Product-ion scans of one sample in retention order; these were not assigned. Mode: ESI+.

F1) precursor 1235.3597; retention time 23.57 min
280.9943	65
295.1357	48
309.1211	29
343.1477	46
356.2356	7
429.0640	100
503.9395	7
525.1634	28
535.2554	20
562.4975	24
802.5393	31
877.5417	58
899.7236	8
910.5190	31
986.1379	35
1014.0629	34
1037.8328	56
1061.0208	17
1089.3370	34
1120.6213	32
1133.9528	10
1140.1277	12
1161.7640	12
1164.1840	11
1173.9497	17
1178.9913	93
1187.1482	19
1188.9465	26
1191.9075	30
1192.9764	99
1201.4382	9
1217.2930	17
1218.3094	10
1219.0675	33
1222.1029	88

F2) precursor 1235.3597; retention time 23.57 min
281.1619	9
282.0638	10
284.9519	8
341.2175	17
341.8749	10
354.0139	26
355.2968	9
372.1097	27
428.9977	28
430.3076	10
450.4312	13
502.9755	42
504.0065	68
725.2725	12
865.2896	7
881.3623	18
952.6683	11
964.3616	5
1066.0514	14
1085.5485	40
1103.5493	29
1174.4646	32
1175.9171	17
1177.3994	7
1179.0957	17
1184.9155	32
1186.0817	100
1192.3247	32
1197.4440	15
1198.9800	19
1200.3041	22
1208.7986	21
1217.9669	22

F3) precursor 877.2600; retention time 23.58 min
275.2870	10
401.4516	8
444.7564	11
467.1827	12
483.2830	16
499.5199	11
531.3486	17
570.7601	21
575.7688	8
577.4769	33
621.4479	8
623.5210	15
646.5247	10
650.2733	10
711.6536	10
729.6001	13
730.7246	7
735.3096	8
742.0985	12
745.3888	14
756.9469	18
758.4733	25
780.7133	22
788.9595	16
792.4738	26
800.8204	10
816.7564	21
817.4675	26
833.6279	11
842.5551	50
857.5491	20
858.8165	39
859.7936	100
860.6821	12
865.9946	10
869.4183	25

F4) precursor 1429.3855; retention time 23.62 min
324.9177	24
327.9520	27
341.0145	19
341.9776	19
356.0381	16
356.9673	29
370.9633	19
428.8820	100
431.0305	18
445.1594	16
460.7493	16
475.1455	45
477.0043	40
489.0292	24
489.9463	16
505.2261	19
551.0402	22
563.0383	48
564.1826	40
637.1148	17
638.2222	21
638.9600	27
711.8892	19
1082.7214	17
1126.0125	18
1184.3751	46
1231.5945	20
1265.9615	20
1371.5581	25
1373.1805	27
1384.1378	52
1392.9728	65
1394.2544	47
1395.0269	80
1410.8888	16
1413.4871	20

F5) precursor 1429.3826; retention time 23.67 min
329.9359	26
341.0236	55
341.9705	20
354.9887	73
371.0147	53
384.7588	28
401.0153	100
401.9034	22
414.9785	25
429.0540	58
430.0597	41
462.0285	41
474.8177	53
488.9804	35
489.9782	34
535.9795	38
563.0546	71
563.9664	28
637.0500	45
637.9832	55
652.9784	29
680.5891	20
711.1115	35
712.0922	27
801.7449	32
1080.7722	24
1087.1985	24
1094.8379	55
1207.1549	23
1340.3779	25
1344.8678	30
1369.4498	34
1370.0527	22
1393.4312	43
1394.2369	34
1410.9580	54

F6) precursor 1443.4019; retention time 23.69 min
324.9068	8
327.0807	5
340.9744	9
342.9142	5
355.0076	19
356.1449	10
357.0049	5
371.0497	6
372.0556	7
429.0708	31
430.1273	13
431.0323	6
502.8964	10
504.1025	11
505.1113	10
520.8401	5
577.3689	4
1392.8875	9
1406.8997	6
1407.8678	13
1409.1222	100

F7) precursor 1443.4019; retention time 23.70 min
324.9546	4
340.9885	13
355.0344	19
356.0297	10
370.9996	5
429.0923	32
430.1117	16
445.1176	4
503.0252	15
504.1070	4
1391.5913	4
1407.3882	41
1408.1598	100

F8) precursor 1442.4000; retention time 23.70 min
341.0342	30
341.7719	4
355.1441	71
371.1371	13
415.2634	4
429.0620	88
445.1282	5
502.1621	8
503.1065	31
577.0002	8
651.1630	4
1167.6892	6
1312.1848	7
1391.5706	8
1405.7074	26
1406.8579	100
1407.4945	96

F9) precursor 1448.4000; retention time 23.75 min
125.9042	82
235.0150	84
266.7348	79
373.0919	85
400.9823	92
404.9863	88
409.4589	99
430.8254	79
537.3848	100
598.1859	90
611.7073	87
698.7946	99
816.5831	88
825.3754	80
908.6257	88
1034.1201	88

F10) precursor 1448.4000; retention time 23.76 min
354.9764	25
428.9259	16
431.0615	27
433.1282	14
1411.9882	25
1413.1462	100

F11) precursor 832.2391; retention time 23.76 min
147.0653	9
149.0447	32
207.0318	6
221.0842	51
225.0426	15
239.0948	15
266.9987	11
281.0509	47
285.0095	19
299.0613	32
326.9659	7
341.0173	28
344.9760	7
355.0695	100
359.0284	18
400.9845	13
415.0366	22
429.0875	6

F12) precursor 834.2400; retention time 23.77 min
147.0658	14
149.0446	52
150.0440	7
151.0415	7
207.0324	9
221.0842	68
222.0846	13
223.0802	14
225.0431	21
239.0952	23
266.9993	14
281.0511	56
282.0517	19
283.0478	26
285.0092	20
286.0073	9
287.0063	9
299.0617	40
300.0620	13
301.0582	15
326.9607	8
341.0169	24
342.0173	14
343.0153	15
355.0696	100
356.0699	50
357.0673	60
359.0291	15
360.0291	7
361.0258	12
400.9848	11
401.9810	7
402.9825	10
415.0375	19
416.0371	12
417.0349	19

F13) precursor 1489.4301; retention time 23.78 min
629.5573	18
655.5465	42
937.7523	27
953.8740	14
1041.3820	15
1148.0668	9
1163.0505	12
1200.3755	40
1271.0652	34
1357.8809	22
1398.8361	16
1404.8113	9
1429.8857	24
1433.3861	19
1449.7482	18
1450.9717	17
1453.2224	10
1471.3236	100
1471.9482	21
1473.5575	38
1480.1241	58

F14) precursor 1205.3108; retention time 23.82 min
266.9380	29
268.9160	12
325.0323	13
325.9322	17
326.9335	12
341.1010	26
341.9684	13
342.9555	17
355.0554	100
356.0115	20
357.0073	16
359.0180	28
360.9180	12
371.0873	50
372.0652	32
373.0634	26
416.9396	15
429.0640	35
431.0129	23
445.0727	34
446.1458	38
447.0770	46
502.9886	22
505.1475	12
521.1552	13
645.8892	12
667.5294	11
707.5406	16
871.7928	18
923.6594	12
1092.4962	16
1121.5015	28
1146.1565	17
1171.2212	19
1187.8691	29
1188.8934	60

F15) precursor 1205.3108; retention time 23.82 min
267.9109	12
281.9849	16
325.0523	60
325.9330	41
340.9527	69
354.9951	100
356.0323	49
360.0488	17
371.1934	48
372.1536	32
414.9230	27
428.9425	58
430.0927	77
445.1870	67
446.1194	26
503.0947	22
519.0629	33
652.1295	13
810.7409	30
915.3363	25
957.1032	16
974.9083	20
1060.8528	38
1091.0707	44
1116.6960	14
1122.8553	34
1131.9910	16
1144.9963	28
1149.7733	21
1151.6742	19
1162.1522	12
1170.2886	20
1171.1024	28
1173.4141	26
1187.1177	29
1187.7668	24

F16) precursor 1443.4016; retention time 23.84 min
341.1245	22
342.0394	8
343.2155	4
355.0804	18
357.1684	12
358.9411	5
429.0656	34
430.1494	10
431.2745	10
445.0283	5
503.1482	15
505.2083	9
577.1185	7
579.0233	8
1039.2793	7
1118.2209	6
1186.2982	5
1250.0632	4
1267.4761	15
1314.1368	5
1331.2028	8
1340.1602	11
1358.2684	5
1392.8721	18
1406.5408	8
1407.7517	32
1408.4185	40
1409.2294	100
1435.2552	25

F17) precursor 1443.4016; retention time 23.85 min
324.9888	6
341.1993	66
355.1265	38
363.1794	19
371.0505	10
415.0501	6
418.9487	10
429.1152	100
446.0533	8
504.1344	65
637.7696	14
741.3464	15
996.0078	12
1073.0365	6
1096.5397	13
1193.5118	6
1209.0190	6
1282.7590	9
1311.8693	6
1330.1448	9
1355.5449	11
1384.2961	5
1391.9934	31
1393.1077	16
1407.4009	56
1408.2748	86
1425.0920	6
1426.7587	12

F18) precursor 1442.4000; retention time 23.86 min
340.9946	16
355.0864	57
415.0151	20
428.9553	66
503.1559	62
504.7190	19
743.5290	13
801.7665	14
873.1768	11
939.7216	19
947.4066	16
960.8505	17
1082.3258	12
1084.3925	32
1093.4590	16
1106.7294	16
1108.8081	22
1170.5579	12
1207.3864	20
1233.0302	19
1279.9108	33
1294.0044	15
1319.9796	14
1344.3076	31
1354.1333	27
1357.9435	41
1370.1394	12
1382.0801	15
1390.2046	20
1394.0245	29
1405.2819	13
1406.6178	95
1407.2706	100
1411.2645	14
1424.1984	49
1426.9745	11

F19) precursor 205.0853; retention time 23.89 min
103.9764	12
105.0533	5
144.9433	5
148.9231	100
163.0224	6
187.1902	16
194.8683	4

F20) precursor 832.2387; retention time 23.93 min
147.0656	9
149.0448	30
167.0555	4
207.0319	5
221.0844	47
225.0429	16
239.0950	14
266.9988	11
281.0511	51
285.0097	21
299.0615	33
326.9663	6
341.0177	27
344.9762	7
355.0698	100
359.0285	18
400.9845	14
415.0367	25
429.0889	7

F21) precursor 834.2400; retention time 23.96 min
147.0653	17
149.0447	49
207.0321	10
221.0841	68
222.0841	17
223.0799	13
225.0427	28
239.0946	23
266.9983	13
281.0511	66
282.0520	18
283.0488	27
285.0095	25
286.0095	8
287.0057	7
299.0620	39
300.0629	16
301.0594	15
326.9637	8
341.0169	27
342.0193	11
343.0161	17
344.9767	8
346.9745	7
355.0696	100
356.0700	51
357.0674	64
359.0289	19
360.0286	9
361.0270	12
400.9834	11
401.9860	7
402.9820	13
415.0370	20
416.0367	15
417.0348	20

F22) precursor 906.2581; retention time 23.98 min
147.0655	14
149.0448	46
167.0555	5
207.0322	15
221.0844	75
225.0429	38
239.0951	22
266.9988	14
281.0512	55
285.0097	25
295.1029	5
299.0617	37
326.9657	6
341.0177	85
344.9760	6
355.0700	100
359.0286	55
400.9845	20
415.0368	22
418.9951	6
429.0884	32
475.0035	7

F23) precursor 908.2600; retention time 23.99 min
147.0655	21
149.0448	67
207.0324	19
221.0843	100
222.0848	22
223.0805	18
225.0428	50
226.0434	9
239.0949	27
266.9990	20
281.0510	59
282.0516	21
283.0483	20
285.0096	33
287.0071	10
299.0616	43
300.0620	14
301.0592	13
341.0175	82
342.0180	35
343.0156	43
355.0699	97
356.0702	50
357.0674	51
359.0286	54
360.0290	27
361.0257	31
400.9839	18
401.9840	9
402.9823	13
415.0367	17
416.0367	9
417.0347	13
429.0885	26
430.0896	16
431.0869	21

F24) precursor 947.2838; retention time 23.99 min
297.2207	9
311.1489	17
347.2108	15
511.2270	10
561.2302	15
577.6014	17
628.3580	24
631.5128	9
656.7457	9
657.5502	11
690.5555	8
732.5214	16
751.5375	11
755.5474	15
778.1771	11
794.8481	19
802.7217	14
803.5067	17
811.8319	14
813.6912	12
825.7296	14
834.9268	10
859.9218	11
862.5941	14
884.5071	12
886.5999	14
888.0287	34
888.8446	24
900.5464	10
904.7821	10
910.6482	36
911.3541	34
912.4647	14
928.5435	100
929.8211	93
930.9161	36

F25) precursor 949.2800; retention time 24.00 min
267.2722	15
315.3130	29
354.9839	23
371.2103	32
381.2800	17
415.1978	14
429.1990	21
473.5117	15
517.7107	19
557.1625	43
619.6067	9
636.3901	17
638.1382	35
656.6039	14
725.8031	9
833.8071	15
835.5286	28
871.1539	10
872.8835	30
886.1346	27
887.8657	29
914.7988	22
930.9868	11
931.8046	100
932.9415	66

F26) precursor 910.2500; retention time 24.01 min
147.0652	22
149.0447	81
151.0415	23
207.0325	18
221.0843	95
222.0845	42
223.0802	45
225.0427	51
226.0424	22
227.0394	23
239.0945	31
266.9987	19
281.0508	57
282.0517	31
283.0479	43
285.0095	24
287.0070	27
299.0610	42
301.0587	33
341.0171	65
342.0181	47
343.0152	78
344.0160	30
345.0096	20
355.0696	63
356.0706	63
357.0674	100
358.0667	37
359.0304	36
360.0284	32
361.0259	58
362.0267	18
402.9816	16
417.0339	23
430.0904	17
431.0871	33

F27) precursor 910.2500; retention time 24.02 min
221.0311	5
267.0051	4
268.0182	4
269.0114	7
281.0592	7
282.0502	5
283.0150	10
341.0652	18
341.9874	14
342.9963	25
343.9733	8
344.9930	8
355.0425	34
356.0678	28
357.0438	50
358.0241	19
359.0765	11
429.0164	43
430.0528	42
431.0554	100
432.0629	42
433.0428	40
505.0939	6
893.1837	8

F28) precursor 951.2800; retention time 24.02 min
307.1770	100
356.3004	8
357.2701	10
429.1064	34
529.3391	24
541.2090	13
558.0349	31
589.3609	41
640.1183	14
641.7776	9
715.2051	35
757.7514	23
763.2380	35
766.6069	34
767.8032	31
796.5334	19
797.8881	43
805.5466	58
818.5591	64
820.5575	17
837.4651	61
849.9285	19
857.8059	19
863.8806	52
866.6436	40
876.8156	24
891.7488	42
894.0309	56
909.6002	37
911.7653	51
915.1109	66
925.7875	30
932.3754	11
934.0444	41

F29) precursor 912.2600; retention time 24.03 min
223.1524	4
266.9846	5
269.0267	8
269.9652	4
271.0412	4
281.0396	8
282.0896	6
283.0768	14
284.0631	6
285.0392	7
341.0098	9
342.0245	12
343.0130	31
344.0425	18
345.0274	18
355.0604	21
356.0654	28
357.0807	48
358.0958	35
359.0674	32
360.0571	10
361.0339	9
429.0692	26
430.1178	39
431.0797	100
432.0825	93
433.0772	90
434.0628	31
435.0587	16
505.1987	5
506.0826	4
507.1797	6
894.0295	7
895.1526	12

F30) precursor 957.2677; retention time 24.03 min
406.3367	9
537.8408	8
628.1770	9
725.5369	9
737.2729	7
755.7612	7
783.7539	16
799.4872	17
823.9688	9
828.5800	10
839.7123	19
843.8115	11
868.5702	15
869.7809	16
870.7310	12
883.7523	37
884.7361	11
890.6092	8
895.3921	15
897.9349	86
898.6204	10
899.7369	25
903.6578	8
909.8555	13
910.9465	8
911.7486	28
915.6802	8
918.5320	8
921.7237	61
924.4337	7
927.8958	11
929.4526	19
930.5453	9
939.8317	74
940.7387	100
942.6418	7

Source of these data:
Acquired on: LTQ Velos ETD
Study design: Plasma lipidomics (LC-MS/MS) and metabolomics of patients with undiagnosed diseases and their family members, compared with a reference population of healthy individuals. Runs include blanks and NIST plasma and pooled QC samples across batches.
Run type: blank
Method: LC-MS/MS lipidomics, positive mode
Project: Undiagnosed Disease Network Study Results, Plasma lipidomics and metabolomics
